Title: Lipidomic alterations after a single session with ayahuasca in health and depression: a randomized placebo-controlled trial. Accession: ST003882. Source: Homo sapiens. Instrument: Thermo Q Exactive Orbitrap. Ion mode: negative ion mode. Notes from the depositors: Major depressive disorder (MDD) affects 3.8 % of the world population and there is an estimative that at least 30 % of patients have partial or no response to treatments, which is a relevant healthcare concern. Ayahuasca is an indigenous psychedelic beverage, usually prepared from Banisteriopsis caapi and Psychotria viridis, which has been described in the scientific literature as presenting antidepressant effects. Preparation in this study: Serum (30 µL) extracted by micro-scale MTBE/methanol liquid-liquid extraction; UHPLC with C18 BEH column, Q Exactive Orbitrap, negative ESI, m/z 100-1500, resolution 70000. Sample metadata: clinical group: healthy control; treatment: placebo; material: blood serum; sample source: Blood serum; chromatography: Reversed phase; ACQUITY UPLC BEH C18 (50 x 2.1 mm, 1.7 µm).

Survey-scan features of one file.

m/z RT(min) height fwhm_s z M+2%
275.9712 2.43 8.2e4 50 - -
376.9437 2.43 7.6e4 84 - -
285.2707 2.45 7.4e4 20 - -
349.2050 2.46 1.4e5 5 - -
516.8092 2.46 7.0e4 11 - -
335.2205 2.48 1.5e5 7 - -
230.9345 2.50 6.5e4 27 - -
146.9610 2.51 1.2e5 14 - -
141.0124 2.52 2.0e5 4 - -
140.9720 2.54 1.4e5 10 - -
141.0117 2.55 2.7e5 21 - -
146.9600 2.55 1.4e5 23 - -
234.9758 2.55 1.3e5 71 - -
125.9000 2.55 8.2e4 15 - -
172.9645 2.57 7.8e4 22 - -
294.9426 2.60 9.2e4 82 - -
122.0248 2.61 6.6e4 47 - -
573.8048 2.62 7.9e4 39 - -
550.7687 2.62 7.0e4 53 - -
172.9655 2.64 9.1e4 36 - -
259.1551 2.64 8.0e4 19 - -
496.8901 2.65 7.4e4 27 - -
375.2024 2.65 6.9e4 31 - -
494.8280 2.66 9.9e4 53 - -
399.2206 2.66 7.4e4 4 - -
141.0111 2.67 2.8e5 16 - -
385.2361 2.67 1.8e5 6 1 -
172.9501 2.67 9.0e4 57 - -
284.9905 2.67 7.3e4 50 - -
154.9951 2.67 6.7e4 22 - -
144.0278 2.69 9.3e4 44 - -
285.2073 2.69 6.8e4 76 - -
374.9488 2.69 6.8e4 25 - -
141.0626 2.70 1.3e5 13 - -
212.9283 2.70 7.0e4 29 - -
141.0124 2.72 1.8e5 10 - -
140.9725 2.72 1.4e5 20 - -
339.2902 2.72 7.5e4 85 - -
248.0799 2.75 9.9e4 15 - -
146.9600 2.77 1.3e5 11 - -
293.8911 2.79 3.9e5 156 - -
372.8651 2.79 1.5e5 84 - -
430.8354 2.80 1.9e5 74 - -
165.0192 2.80 8.1e4 35 - -
452.2941 2.81 7.3e4 78 - -
125.9001 2.82 9.3e4 20 - -
255.1238 2.86 6.5e4 71 - -
213.1133 2.88 7.0e4 28 - -
543.2841 2.90 9.1e4 51 - -
470.8279 2.91 8.8e4 68 - -
628.7460 2.91 6.7e4 31 - -
257.1031 2.93 6.7e4 57 - -
141.0111 2.95 2.6e5 9 - -
146.9601 2.95 1.3e5 19 - -
293.9455 2.95 1.1e5 51 - -
131.0614 2.95 7.4e4 93 - -
431.8350 2.95 7.1e4 52 - -
274.8793 2.96 8.8e4 46 - -
453.1983 2.96 7.5e4 6 - -
259.1187 2.96 6.6e4 30 - -
350.8500 2.96 6.6e4 78 - -
352.8570 2.97 8.2e4 55 - -
153.0921 2.97 6.6e4 39 - -
172.9516 3.01 6.5e4 9 - -
547.8627 3.02 8.7e4 33 - -
294.8882 3.03 2.5e5 154 - -
312.8988 3.04 2.7e5 112 - -
229.1444 3.04 7.0e4 76 - -
493.3384 3.04 6.7e4 16 - -
524.2780 3.06 1.6e5 5 - -
146.9601 3.06 1.5e5 26 - -
140.9733 3.06 1.3e5 22 - -
452.8727 3.06 8.2e4 55 - -
129.0194 3.07 1.0e5 80 - -
235.9210 3.08 7.9e4 85 - -
371.1703 3.08 6.7e4 53 - -
393.9041 3.09 1.8e5 86 - -
448.8461 3.09 9.1e4 73 - -
345.1553 3.09 6.9e4 24 - -
357.9747 3.11 6.6e4 29 - -
146.9720 3.12 1.6e5 275 - -
508.8126 3.12 1.4e5 39 - -
519.2795 3.12 8.0e4 41 - -
125.8998 3.12 7.2e4 14 - -
253.1444 3.12 6.7e4 80 - -
329.2486 3.13 3.1e5 9 1 -
229.1080 3.13 7.3e4 68 - -
396.8762 3.13 6.8e4 13 - -
357.1917 3.13 6.6e4 11 - -
348.2755 3.14 1.2e5 24 - -
339.1395 3.14 9.1e4 4 - -
172.9655 3.14 8.5e4 5 - -
347.1713 3.16 2.7e5 5 - -
337.1427 3.16 2.2e5 6 - -
303.1449 3.16 7.0e4 6 - -
431.2287 3.17 7.1e4 12 - -
111.0200 3.17 6.9e4 81 - -
394.9033 3.18 7.0e4 8 - -
328.9589 3.19 2.7e5 210 - -
371.8682 3.19 2.2e5 87 - -
